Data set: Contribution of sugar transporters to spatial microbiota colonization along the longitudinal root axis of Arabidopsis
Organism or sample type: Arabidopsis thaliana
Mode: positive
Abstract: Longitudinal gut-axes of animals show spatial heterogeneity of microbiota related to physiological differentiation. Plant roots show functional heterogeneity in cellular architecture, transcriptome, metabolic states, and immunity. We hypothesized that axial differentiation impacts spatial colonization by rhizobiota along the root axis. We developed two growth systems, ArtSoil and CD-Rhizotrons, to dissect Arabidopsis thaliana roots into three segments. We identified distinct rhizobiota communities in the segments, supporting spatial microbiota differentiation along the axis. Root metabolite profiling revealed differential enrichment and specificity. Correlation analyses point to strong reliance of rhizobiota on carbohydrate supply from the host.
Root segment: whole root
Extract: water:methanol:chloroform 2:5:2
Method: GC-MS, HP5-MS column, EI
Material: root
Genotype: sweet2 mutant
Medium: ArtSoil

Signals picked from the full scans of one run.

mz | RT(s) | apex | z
340.0 | 750 | 2.3e3 | -
217.1 | 753 | 5.9e3 | -
243.1 | 753 | 3.3e3 | -
275.1 | 758 | 2.9e3 | 1
221.0 | 760 | 4.8e3 | -
245.1 | 760 | 7.5e3 | -
130.0 | 760 | 1.6e4 | -
118.1 | 760 | 1.4e4 | -
144.0 | 760 | 9.0e3 | -
244.0 | 760 | 6.5e3 | -
146.1 | 760 | 6.2e3 | -
84.0 | 760 | 4.6e3 | -
70.0 | 760 | 3.7e3 | -
61.0 | 760 | 3.6e3 | 1
171.0 | 760 | 3.4e3 | -
173.0 | 760 | 3.4e3 | -
158.0 | 760 | 3.2e3 | -
199.0 | 760 | 3.0e3 | -
99.0 | 760 | 2.5e3 | -
156.0 | 760 | 2.5e3 | -
140.0 | 760 | 2.5e3 | -
213.1 | 760 | 2.1e4 | -
333.1 | 760 | 1.8e4 | 1
115.1 | 760 | 1.8e4 | -
348.2 | 760 | 1.8e4 | 1
215.1 | 760 | 1.7e4 | -
217.1 | 760 | 1.7e4 | -
243.1 | 760 | 1.4e4 | -
114.1 | 760 | 1.3e4 | -
204.1 | 760 | 1.3e4 | -
216.1 | 760 | 1.3e4 | -
203.0 | 760 | 1.2e4 | -
134.0 | 760 | 1.2e4 | -
172.1 | 760 | 1.2e4 | -
72.1 | 760 | 1.1e4 | -
128.0 | 760 | 9.8e3 | -
316.1 | 760 | 8.9e3 | 1
169.0 | 760 | 7.8e3 | -
214.1 | 760 | 7.4e3 | -
129.0 | 760 | 7.1e3 | -
174.0 | 760 | 6.7e3 | -
191.0 | 760 | 5.4e3 | -
125.0 | 760 | 4.8e3 | -
242.1 | 760 | 4.1e3 | -
205.1 | 760 | 4.1e3 | -
229.1 | 760 | 3.9e3 | -
230.1 | 760 | 3.8e3 | -
98.0 | 760 | 3.7e3 | -
206.1 | 760 | 3.6e3 | -
90.0 | 760 | 3.3e3 | -
86.0 | 760 | 3.3e3 | -
119.0 | 760 | 3.2e3 | -
363.1 | 760 | 3.0e3 | 1
135.0 | 760 | 2.9e3 | -
170.0 | 760 | 2.7e3 | -
154.0 | 760 | 2.7e3 | -
103.0 | 760 | 1.4e4 | 1
246.1 | 760 | 6.5e3 | 1
336.1 | 760 | 3.9e3 | 1
262.0 | 760 | 2.9e3 | -
155.0 | 760 | 2.6e3 | -
163.0 | 760 | 2.6e3 | -
347.1 | 760 | 2.5e3 | -
145.0 | 760 | 2.5e3 | -
71.1 | 760 | 2.2e3 | -
305.1 | 761 | 7.0e3 | 1
408.2 | 761 | 4.5e3 | 1
113.0 | 761 | 2.7e3 | -
271.0 | 761 | 7.7e3 | 1
307.1 | 761 | 5.1e3 | 1
451.1 | 762 | 2.6e3 | 1
83.1 | 765 | 2.9e3 | -
174.1 | 765 | 5.8e3 | -
97.1 | 765 | 2.7e3 | -
231.1 | 767 | 2.7e3 | -
197.1 | 767 | 2.5e3 | -
233.1 | 769 | 2.3e3 | -
103.0 | 769 | 2.1e4 | 1
307.1 | 769 | 1.7e4 | 1
189.0 | 769 | 6.6e3 | -
205.1 | 769 | 4.9e3 | -
191.0 | 769 | 3.2e3 | -
160.0 | 769 | 3.2e3 | -
277.1 | 770 | 4.3e3 | -
169.1 | 770 | 3.8e3 | -
303.1 | 770 | 3.3e3 | -
204.1 | 770 | 5.8e3 | -
187.1 | 770 | 4.2e3 | -
416.1 | 770 | 2.9e3 | 1
239.0 | 770 | 2.4e3 | -
84.0 | 771 | 1.0e4 | -
83.0 | 771 | 8.4e3 | -
139.0 | 771 | 3.4e3 | -
115.0 | 771 | 3.4e3 | -
91.0 | 771 | 2.4e3 | -
131.0 | 772 | 1.2e4 | -
157.0 | 772 | 1.1e4 | -
74.1 | 772 | 9.5e3 | -
90.1 | 772 | 8.1e3 | -
158.0 | 772 | 7.0e3 | -
